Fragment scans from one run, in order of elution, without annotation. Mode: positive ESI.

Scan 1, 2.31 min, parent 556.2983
#ProductMz|int
121.0648|42
225.1281|16
239.1082|12
257.1181|24
267.1748|70
268.1794|13
277.1601|46
295.1702|999
296.1733|253
297.1754|27
313.1798|48
355.1899|111
356.1935|28
461.2321|18

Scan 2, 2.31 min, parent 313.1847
#ProductMz|int
147.0812|193
183.1182|119
201.1290|184
211.1112|174
225.1303|158
249.1618|112
253.1187|124
253.1584|116
267.1756|268
277.1590|442
285.1851|145
295.1681|682
296.1735|138
313.1801|999

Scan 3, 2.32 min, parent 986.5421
#ProductMz|int
267.1750|26
277.1581|23
295.1701|999
296.1724|216
297.1751|23
313.1802|35
355.1904|452
356.1939|107
383.2209|26
431.2208|21
443.2407|44
478.2779|17
491.2421|39
526.2780|23

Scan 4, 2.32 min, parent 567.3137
#ProductMz|int
106.0851|31
109.0780|84
145.1106|24
161.1400|28
225.1317|24
277.1492|38
294.1670|24
295.1719|999
295.2223|51
296.1679|102
336.1659|37
355.1912|49
447.2151|37
567.3060|110

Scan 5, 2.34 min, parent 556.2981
#ProductMz|int
121.0649|28
225.1270|15
257.1173|18
267.1740|63
268.1769|11
277.1596|44
295.1698|999
296.1726|246
297.1757|24
313.1792|49
355.1895|111
356.1938|26
461.2304|13

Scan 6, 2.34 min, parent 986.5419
#ProductMz|int
267.1754|26
277.1595|25
295.1703|999
296.1732|230
297.1754|19
313.1803|34
355.1904|441
356.1939|107
383.2219|26
431.2214|22
443.2424|47
461.2537|15
491.2412|36
526.2765|23

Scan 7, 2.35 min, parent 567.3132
#ProductMz|int
104.0680|30
107.0513|31
109.0656|36
212.1544|29
225.1337|28
267.1722|59
268.1773|29
295.1702|999
296.1728|104
313.1745|29
355.1936|132
447.2236|72
499.2134|31
567.3129|38

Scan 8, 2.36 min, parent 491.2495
#ProductMz|int
211.1130|12
223.1135|11
267.1742|50
277.1607|48
293.1503|11
295.1701|999
296.1723|199
297.1772|20
311.1666|18
313.1758|26
355.1886|146
356.1939|38
383.2246|13

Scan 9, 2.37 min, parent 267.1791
#ProductMz|int
147.0818|213
157.1021|178
169.1035|174
173.0954|294
182.1075|199
183.1147|170
187.1128|211
207.1172|334
211.1099|257
224.1190|370
225.1271|999
239.1834|282
249.1729|312
252.1474|211

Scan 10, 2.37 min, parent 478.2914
#ProductMz|int
225.1283|22
257.1179|24
267.1758|85
268.1783|18
277.1598|67
295.1741|999
295.7370|30
296.1754|527
297.1767|47
313.1808|66
355.1927|381
356.1947|80
383.2227|57
443.2432|21

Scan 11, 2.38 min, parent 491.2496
#ProductMz|int
225.1281|12
249.1669|10
253.1586|12
265.1602|11
267.1759|58
277.1582|41
295.1700|999
296.1731|247
296.2114|11
297.1776|21
313.1806|31
355.1906|142
356.1946|35

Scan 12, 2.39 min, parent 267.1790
#ProductMz|int
130.0781|34
143.0865|31
145.1020|41
159.0823|32
195.1170|32
197.1281|39
211.1100|77
212.1121|44
225.1286|178
239.1519|52
239.1789|87
249.1687|90
252.1456|33
267.1757|999

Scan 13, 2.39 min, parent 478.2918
#ProductMz|int
225.1283|20
257.1180|24
267.1754|86
268.1780|18
277.1594|68
295.1741|999
295.7371|30
296.1754|529
297.1766|47
313.1806|66
355.1929|381
356.1945|81
383.2225|59
443.2422|18

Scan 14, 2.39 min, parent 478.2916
#ProductMz|int
225.1287|23
257.1180|26
267.1757|86
268.1786|20
277.1600|71
295.1742|999
295.7391|39
296.1755|542
297.1759|51
313.1805|67
355.1929|396
356.1955|105
383.2227|67
443.2437|25

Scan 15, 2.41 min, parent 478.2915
#ProductMz|int
225.1285|21
257.1187|24
267.1753|86
268.1785|19
277.1598|67
295.1738|999
295.7392|37
296.1756|536
297.1767|49
313.1805|67
355.1927|381
356.1948|97
383.2228|62
443.2436|25

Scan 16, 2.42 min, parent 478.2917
#ProductMz|int
225.1288|26
239.1077|18
257.1185|22
267.1753|91
268.1783|20
277.1597|70
295.1738|999
295.7362|25
296.1753|490
297.1763|44
313.1811|59
355.1924|315
356.1946|65
383.2219|47

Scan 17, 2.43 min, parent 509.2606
#ProductMz|int
267.1713|101
277.1600|66
278.1661|69
295.1688|999
296.1724|596
297.1749|125
311.1636|140
312.1650|108
313.1781|94
314.1835|69
355.1924|138
356.1888|129
507.3158|147
507.3280|104

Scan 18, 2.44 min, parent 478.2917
#ProductMz|int
225.1288|20
257.1176|19
267.1757|74
268.1786|16
277.1598|60
295.1738|999
295.7356|21
296.1749|474
297.1765|41
313.1808|60
355.1924|337
356.1943|67
383.2219|50
443.2432|17

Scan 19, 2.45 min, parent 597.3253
#ProductMz|int
88.0758|686
89.0795|91
135.0560|158
265.1553|125
267.1753|73
277.1579|68
293.1538|378
294.1541|58
295.1686|999
296.1721|173
311.1642|243
335.1639|62
355.1905|101
483.2324|105

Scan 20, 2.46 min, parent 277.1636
#ProductMz|int
91.0533|327
105.0694|318
117.0697|201
155.0847|178
191.0852|151
205.1026|115
209.0936|67
218.1078|136
221.0982|84
233.1332|999
234.1337|78
249.1656|67
262.1374|77
277.1611|992

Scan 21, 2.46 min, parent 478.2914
#ProductMz|int
225.1281|13
257.1172|15
267.1755|54
268.1783|12
277.1594|43
295.1736|999
295.7339|15
296.1744|326
297.1761|32
313.1806|43
355.1919|253
356.1942|54
383.2216|38
443.2433|13

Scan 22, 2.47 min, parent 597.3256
#ProductMz|int
88.0755|730
89.0825|40
265.1562|51
267.1768|49
275.1428|68
293.1549|333
294.1538|49
295.1699|999
296.1717|175
311.1659|159
313.1788|59
355.1892|98
531.2410|60
597.3210|68

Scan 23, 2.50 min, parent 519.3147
#ProductMz|int
88.0752|15
121.0618|16
225.1367|11
239.1043|14
239.1762|20
257.1182|22
267.1735|53
277.1599|52
295.1695|999
296.1742|91
313.1827|13
355.1904|119
383.2253|10
453.2300|10

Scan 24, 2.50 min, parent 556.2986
#ProductMz|int
121.0650|32
225.1282|17
239.1809|13
257.1176|25
267.1752|68
268.1793|14
277.1590|47
295.1705|999
296.1735|223
297.1762|27
313.1793|41
355.1906|110
356.1934|29
461.2308|14

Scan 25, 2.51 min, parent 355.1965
#ProductMz|int
188.1193|30
211.1119|56
225.1293|97
239.1064|65
239.1811|72
249.1657|37
253.1198|33
253.1599|46
267.1746|297
268.1794|38
277.1588|161
295.1692|999
296.1735|199
297.1768|31

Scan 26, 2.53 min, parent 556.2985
#ProductMz|int
121.0651|30
225.1285|17
239.1792|12
257.1177|27
267.1749|65
268.1764|14
277.1584|46
295.1705|999
296.1730|218
297.1756|24
313.1805|45
355.1902|113
356.1941|27
461.2313|14

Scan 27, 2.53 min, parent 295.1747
#ProductMz|int
183.1190|227
185.1319|312
188.1190|514
197.1326|317
207.1179|269
211.1128|386
225.1271|789
235.1137|252
239.1801|246
249.1634|381
253.1230|209
253.1575|237
267.1761|999
277.1590|805

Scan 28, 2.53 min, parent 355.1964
#ProductMz|int
188.1202|46
197.1330|42
211.1106|67
225.1289|98
239.1067|50
239.1800|107
249.1645|46
253.1229|39
253.1591|40
267.1736|291
268.1815|47
277.1596|178
295.1696|999
296.1729|241

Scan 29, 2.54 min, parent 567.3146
#ProductMz|int
208.1210|13
225.1276|31
239.1036|16
257.1132|18
267.1712|48
277.1541|67
293.1529|16
294.1536|34
295.1687|999
296.1761|77
313.1824|17
355.1907|133
356.1961|17
382.2169|13

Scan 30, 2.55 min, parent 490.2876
#ProductMz|int
83.0485|19
225.1284|12
257.1183|12
267.1749|50
268.1782|10
277.1585|30
295.1709|999
296.1734|192
297.1754|22
313.1802|35
355.1907|144
356.1936|39
395.2222|33
455.2420|14

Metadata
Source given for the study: eudicotyledons
Mass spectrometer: Maxis II q-TOF
Preparation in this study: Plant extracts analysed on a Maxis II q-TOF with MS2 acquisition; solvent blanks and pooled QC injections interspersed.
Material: stem
Dataset: Various plant parts
Tags: Euphorbia, LC-MS
